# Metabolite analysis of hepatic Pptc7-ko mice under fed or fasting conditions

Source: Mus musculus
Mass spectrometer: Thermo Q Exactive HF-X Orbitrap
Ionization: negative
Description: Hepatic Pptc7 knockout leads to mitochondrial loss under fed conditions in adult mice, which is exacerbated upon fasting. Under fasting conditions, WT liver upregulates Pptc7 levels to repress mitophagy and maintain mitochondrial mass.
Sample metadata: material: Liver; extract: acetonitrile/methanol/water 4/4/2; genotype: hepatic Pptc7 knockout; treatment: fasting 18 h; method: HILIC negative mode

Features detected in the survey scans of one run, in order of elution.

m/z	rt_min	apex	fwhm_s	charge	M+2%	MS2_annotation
154.9467	7.15	1.1e7	8	-	-
267.0737	7.15	4.1e7	5	1	1
254.0155	7.15	3.2e7	12	1	-
232.9246	7.16	1.9e7	7	-	-
146.9652	7.22	7.8e7	13	1	1
143.9907	7.22	9.2e6	24	1	-
141.0162	7.31	1.6e8	52	1	-
217.0028	7.31	4.2e7	33	1	1	C4H9O8S-
235.9736	7.31	1.8e7	19	1	1
156.9902	7.31	8.6e6	39	1	8
223.0198	7.31	6.8e6	11	1	-
152.0016	7.34	2.2e7	6	1	4	C3H6NO4S-
864.5777	7.35	3.8e7	3	1	24	C47H82NO8P [M+HCOO]-
868.6078	7.35	8.2e6	4	1	17	C48H87NO10P-
840.5776	7.37	3.4e7	3	1	29
124.9906	7.40	8.5e7	7	1	5
844.6079	7.40	9.8e6	3	1	14
816.5779	7.42	6.2e7	3	1	26	C42H80NO8P [M+CH3COO]-
144.0658	7.42	1.1e7	7	1	-	C6H10NO3-
742.5406	7.42	9.0e6	3	1	26
254.0155	7.49	2.6e7	11	1	2
253.0314	7.49	7.9e6	7	-	-
146.9652	7.56	8.8e7	31	-	-
185.0427	7.66	3.6e7	9	1	1
188.0172	7.66	1.3e7	10	1	1
103.0392	7.67	5.6e8	7	1	1
229.0692	7.67	3.0e7	6	1	1	C8H14NaO6-
261.0294	7.67	6.9e6	8	1	-
281.2487	7.75	3.2e7	3	1	-
279.2331	7.77	2.4e7	3	1	-
236.0047	7.77	2.1e7	29	1	-	C6H6NO9-
174.0014	7.77	1.6e7	8	1	-
247.0136	7.78	7.6e6	7	1	-
221.0121	7.79	4.9e7	4	1	3
255.2330	7.79	4.0e7	4	1	1
201.0377	7.79	3.0e7	5	1	1
171.0269	7.79	2.7e7	6	1	1
253.2173	7.79	1.5e7	3	1	-
89.0235	7.80	9.1e8	5	1	1
227.2015	7.85	1.2e7	3	1	-
452.2787	7.86	7.9e6	3	1	4	LPE 16:0, C21H44NO7P [M-H]-
157.0360	7.88	3.0e7	5	1	1
554.3469	7.90	1.6e7	5	1	5
480.3099	7.90	6.9e6	5	1	4	C23H47NO7P-
190.8588	7.95	1.5e7	2	-	-
201.0252	7.95	9.5e6	11	1	16
192.8559	7.95	9.4e6	2	-	-
163.8396	7.96	3.2e7	4	-	-
165.8367	7.96	3.1e7	4	-	-
255.8222	7.96	2.9e7	2	-	-
257.8192	7.96	2.5e7	2	-	-
189.8612	7.96	9.9e6	2	-	-
167.8336	7.96	8.9e6	4	1	-
259.8163	7.96	8.5e6	2	-	-
243.8993	7.96	7.9e6	2	-	-
191.8577	7.96	7.7e6	2	-	-
209.9488	7.97	2.5e8	3	1	15
226.9962	7.97	7.0e7	4	1	31
197.8076	7.97	2.6e7	4	1	51
195.8106	7.97	2.0e7	4	-	-
182.9296	7.98	9.1e7	3	1	46
208.9855	7.98	2.3e7	6	-	-	C6H6ClO6-
160.8415	7.98	4.0e7	8	-	-
162.8384	7.98	3.7e7	8	-	-
134.8938	7.98	2.9e7	3	-	-
155.9104	7.98	2.1e7	3	-	-
157.9076	7.98	1.6e7	3	-	-
164.8357	7.98	1.0e7	8	-	-
136.8909	7.98	8.7e6	3	-	-
92.9271	8.01	1.7e7	7	-	-
94.9241	8.03	1.1e7	7	-	-
128.0345	8.05	1.9e7	4	1	-	C5H6NO3-
156.9116	8.05	1.1e7	5	1	60
208.9344	8.05	2.5e7	6	-	-
210.9313	8.05	1.0e7	6	-	-
134.8647	8.06	3.9e7	5	-	-
136.8621	8.06	1.3e7	5	-	-
116.9716	8.06	8.4e6	8	-	-
209.9488	8.07	5.3e7	2	1	13
218.1032	8.07	4.8e7	2	1	1	pantothenic acid, C9H17NO5 [M-H]-
182.9296	8.07	3.9e7	2	1	46
132.8671	8.07	3.7e7	6	-	-
134.8938	8.07	3.6e7	3	-	-
136.8909	8.07	1.3e7	3	-	-
130.9565	8.07	7.9e6	8	-	-
226.9963	8.08	1.1e8	3	1	33
142.9978	8.08	5.1e7	6	1	1	C5H3O5-
197.8076	8.08	3.3e7	3	-	-
163.8397	8.08	3.2e7	3	-	-
165.8367	8.08	3.2e7	3	-	-
195.8106	8.08	2.5e7	3	1	-
199.8047	8.08	1.6e7	3	-	-
82.9532	8.08	1.6e7	3	-	-
167.8335	8.08	1.0e7	3	1	29
173.0086	8.08	1.0e7	6	1	-
99.0079	8.08	9.5e6	4	1	-
112.9871	8.08	8.0e6	3	1	-
111.0079	8.08	7.9e6	3	1	-
210.9826	8.08	7.8e6	6	1	-
153.8679	8.08	7.6e6	3	-	-
190.8588	8.09	7.5e6	2	-	-
582.3785	8.10	1.3e7	3	1	6	LPC 18:0, C26H54NO7P [M+CH3COO]-
578.3471	8.12	8.4e6	3	1	-
554.3472	8.13	7.2e7	3	1	6
480.3101	8.13	2.7e7	3	1	4
254.0154	8.14	3.2e7	31	1	2
164.0711	8.19	4.3e7	7	1	-	C9H11NO2 [M-H]-
189.0400	8.19	8.6e6	4	1	-	C7H9O6-
212.0901	8.37	1.5e7	6	1	1
130.0865	8.38	2.7e8	6	1	-
203.0822	8.53	1.9e7	5	1	1	Tryptophan, C11H12N2O2 [M-H]-
212.0901	8.58	7.2e6	6	1	-
146.9652	8.65	9.8e7	63	-	-
148.0429	8.86	1.1e7	6	1	4
181.0712	8.89	9.0e6	13	1	2	C6H14O6 [M-H]-
156.9901	8.92	7.4e6	98	1	-
217.0028	8.94	9.1e7	61	1	1
139.9838	8.99	1.2e7	5	-	-
142.0195	9.02	7.9e6	101	-	-
299.0062	9.03	9.4e6	55	-	-
141.0162	9.08	1.7e8	101	-	-
201.0251	9.08	2.2e7	59	-	-
116.0708	9.23	1.1e8	6	1	-
176.0922	9.25	1.3e7	5	1	-	C7H14NO4-
146.0451	9.25	1.3e7	3	1	-
215.0325	9.26	2.7e7	13	1	34
242.0517	9.27	3.6e7	13	1	2
239.0771	9.27	7.0e6	14	1	-	C8H15O8-
113.0235	9.29	7.4e6	16	1	-
179.0555	9.30	1.1e7	15	-	-
128.0345	9.30	7.8e6	4	1	-	C5H6NO3-
180.0660	9.39	2.7e7	5	1	-	Tyrosine, C9H11NO3 [M-H]-
185.0215	9.39	8.3e6	4	1	-	C4H10O6P-
128.0345	9.40	6.9e6	6	1	-	C5H6NO3-
119.0341	9.43	4.0e7	171	-	-
187.0719	9.46	3.2e7	5	1	1	Aceglutamide, C7H12N2O4 [M-H]-
167.0204	9.57	1.9e7	5	1	1	C5H4N4O3 [M-H]-
146.9652	9.63	6.3e7	25	-	-
254.0154	9.77	4.3e7	9	1	2
181.0283	9.77	1.7e7	4	1	4
514.6733	9.78	3.4e7	3	2	-
236.0047	9.78	1.7e7	15	1	3
226.9962	9.78	7.8e6	28	1	32
135.0291	9.79	3.5e7	6	1	1	C4H7O5-
114.0552	9.79	3.2e7	5	1	1
513.6655	9.80	1.9e7	3	2	-
501.6656	9.80	1.7e7	4	2	-
500.6579	9.82	1.8e7	4	2	-
175.0243	9.82	5.8e8	7	1	1	C6H7O6-
87.0078	9.82	2.3e7	7	-	-
115.0028	9.82	1.3e7	7	-	-
238.0204	9.82	1.1e7	6	1	-
102.0552	9.83	4.9e7	5	1	-
487.6500	9.84	1.5e7	3	2	-
486.6422	9.86	1.2e7	3	2	-
166.0286	9.88	9.8e6	4	1	4
357.0894	9.93	1.0e7	4	1	5
195.0506	9.97	1.6e8	10	1	1	C6H12O7 [M-H]-
280.0288	9.97	7.6e6	7	1	-
235.9535	9.98	1.3e7	10	-	-
313.9312	9.98	1.2e7	9	-	-
116.9277	9.98	7.3e6	13	-	-
232.9790	9.99	6.8e6	46	-	-
172.9574	10.00	4.0e7	33	-	-
232.9246	10.00	1.8e7	12	-	-
154.9467	10.00	8.1e6	33	-	-
94.9797	10.00	7.9e6	31	-	-
271.0041	10.09	1.3e7	8	1	8
123.9802	10.09	1.1e7	6	-	-
124.0950	10.09	8.2e6	4	-	-
125.0058	10.11	1.9e7	6	-	-
124.0066	10.12	2.6e9	6	1	5
249.0220	10.12	2.3e8	5	1	9
79.9564	10.12	1.1e8	6	-	-
125.0035	10.12	9.0e6	6	-	-
499.0519	10.12	3.2e7	5	1	-
624.0667	10.12	1.0e7	5	1	23
749.0816	10.12	8.4e6	5	1	31
348.0873	10.15	2.7e7	3	1	3
572.0807	10.18	2.5e7	4	1	4
286.0604	10.21	1.4e8	5	1	4
166.0173	10.21	4.1e7	5	1	5	C4H8NO4S-
116.9277	10.21	8.0e6	24	-	-
383.1146	10.22	1.7e7	5	1	4	S-adenosylhomocysteine, C14H20N6O5S [M-H]-
217.0028	10.22	8.6e6	26	-	-
130.0501	10.27	1.9e7	5	1	1
348.0873	10.29	1.3e7	4	1	4
195.0506	10.30	5.6e7	7	1	2	C6H12O7 [M-H]-
161.0448	10.31	6.0e7	5	1	1	Meglutol, C6H10O5 [M-H]-
664.1186	10.31	2.7e7	3	1	5
224.0232	10.31	1.7e7	4	1	4
159.0292	10.32	1.6e7	4	1	-
118.0501	10.33	3.8e7	5	1	1
235.9535	10.37	1.9e7	21	-	-
313.9312	10.37	1.7e7	15	-	-
102.0551	10.37	1.1e7	5	1	-
88.0395	10.38	8.0e7	9	1	-
146.9652	10.39	2.7e7	8	-	-
310.9022	10.41	7.3e6	13	-	-
292.8917	10.41	7.2e6	14	-	-
